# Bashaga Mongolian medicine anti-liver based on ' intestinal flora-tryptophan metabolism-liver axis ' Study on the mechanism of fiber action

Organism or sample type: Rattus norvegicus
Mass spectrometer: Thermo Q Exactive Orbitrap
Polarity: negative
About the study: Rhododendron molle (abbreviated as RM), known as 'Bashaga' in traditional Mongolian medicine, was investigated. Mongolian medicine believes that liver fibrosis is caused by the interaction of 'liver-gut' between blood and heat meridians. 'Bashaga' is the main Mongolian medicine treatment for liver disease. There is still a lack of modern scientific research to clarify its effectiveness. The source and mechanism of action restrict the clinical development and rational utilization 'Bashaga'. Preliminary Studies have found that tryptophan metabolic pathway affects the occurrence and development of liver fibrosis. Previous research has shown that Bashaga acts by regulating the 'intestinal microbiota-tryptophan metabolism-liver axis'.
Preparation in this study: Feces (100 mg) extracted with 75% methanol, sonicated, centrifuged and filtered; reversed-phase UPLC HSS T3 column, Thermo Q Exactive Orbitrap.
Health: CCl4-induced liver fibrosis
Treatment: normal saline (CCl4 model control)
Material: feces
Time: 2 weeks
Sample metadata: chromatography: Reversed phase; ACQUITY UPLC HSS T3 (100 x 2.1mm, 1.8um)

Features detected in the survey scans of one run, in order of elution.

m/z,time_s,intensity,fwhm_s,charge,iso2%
239.0363,157,4.8e4,8,-,-
429.0974,157,4.1e4,11,-,-
173.0811,159,4.5e5,17,-,-
357.0795,159,3.3e5,6,-,-
246.0982,159,2.4e5,11,-,-
295.0859,159,2.2e5,11,-,-
188.0921,159,1.5e5,15,-,-
171.0655,159,1.3e5,13,-,-
279.0546,159,1.3e5,30,-,-
242.0668,159,1.2e5,19,-,-
223.0645,159,1.1e5,8,-,-
228.0511,159,1.0e5,17,-,-
261.0620,159,9.2e4,21,-,-
211.0720,159,9.1e4,17,-,-
282.1098,159,8.5e4,15,-,-
249.0439,159,8.1e4,21,-,-
353.1361,159,8.0e4,15,-,-
219.0870,159,7.3e4,19,-,-
303.0183,159,6.7e4,21,-,-
328.0523,159,6.6e4,19,-,-
256.0827,159,6.5e4,32,-,-
253.0752,159,6.1e4,11,-,-
199.0606,159,5.3e4,24,-,-
552.1401,159,5.1e4,8,-,-
260.0236,159,5.1e4,15,-,-
288.1092,159,4.9e4,8,-,-
255.9920,159,4.8e4,17,-,-
311.0890,159,4.0e4,15,-,-
274.0935,161,5.0e5,11,-,-
230.9599,161,3.0e5,6,-,-
258.0984,161,2.5e5,11,-,-
258.1460,161,1.9e5,11,-,-
271.0938,161,1.6e5,11,-,-
251.0597,161,1.5e5,17,-,-
264.0913,161,1.4e5,9,-,-
277.1295,161,1.3e5,19,-,-
230.1032,161,1.2e5,13,-,-
244.1303,161,1.2e5,11,-,-
289.0501,161,1.2e5,15,-,-
271.1302,161,1.2e5,36,-,-
159.0300,161,1.1e5,13,-,-
334.1412,161,1.1e5,13,-,-
226.0719,161,1.1e5,17,-,-
178.0502,161,1.0e5,11,-,-
150.0551,161,9.5e4,34,-,-
218.0124,161,8.2e4,19,-,-
166.0501,161,8.2e4,36,-,-
225.0878,161,7.9e4,34,-,-
143.0340,161,5.8e4,15,-,-
309.0652,161,5.8e4,17,-,-
270.0985,161,5.5e4,19,-,-
375.1411,161,5.1e4,15,-,-
169.0498,161,4.9e4,15,-,-
152.0344,163,4.6e5,11,-,-
162.0188,163,3.6e5,11,-,-
305.1608,163,3.5e5,24,1,-
275.1139,163,3.5e5,15,1,-
201.1240,163,1.9e5,11,-,-
231.1349,163,1.7e5,11,-,-
187.1081,163,1.7e5,11,-,-
269.1145,163,1.5e5,11,-,-
139.0391,163,1.4e5,13,-,-
307.1765,163,1.4e5,11,-,-
312.1203,163,1.2e5,11,-,-
299.1250,163,1.2e5,15,-,-
212.0560,163,9.9e4,26,-,-
230.0126,163,9.1e4,19,-,-
231.0388,163,8.8e4,9,-,-
309.1459,163,7.7e4,15,-,-
312.1932,163,7.1e4,9,-,-
208.0610,163,6.6e4,28,-,-
263.1502,163,6.5e4,11,-,-
286.0928,163,6.5e4,23,-,-
213.0876,163,6.4e4,23,-,-
205.1077,163,5.8e4,9,-,-
314.1250,163,5.5e4,13,-,-
408.1772,163,3.9e4,9,-,-
368.1566,163,3.8e4,9,-,-
325.1408,163,3.6e4,9,-,-
156.0657,165,4.7e5,15,-,-
231.0872,165,4.7e5,21,-,-
189.0762,165,3.9e5,11,-,-
368.0990,165,3.8e5,11,-,-
273.1347,165,2.8e5,9,-,-
227.1399,165,2.1e5,11,-,-
431.0945,165,1.7e5,9,-,-
299.0807,165,1.5e5,11,-,-
187.0970,165,1.4e5,26,-,-
273.0983,165,1.2e5,28,-,-
231.0330,165,1.1e5,15,-,-
202.1079,165,1.1e5,11,-,-
317.0338,165,1.0e5,19,-,-
200.0923,165,9.9e4,24,-,-
217.0714,165,8.9e4,15,-,-
363.0759,165,8.4e4,13,-,-
191.0378,165,7.9e4,9,-,-
317.1245,165,6.7e4,17,-,-
273.1457,165,6.1e4,30,-,-
355.1516,165,5.7e4,11,-,-
261.8512,165,5.0e4,24,-,-
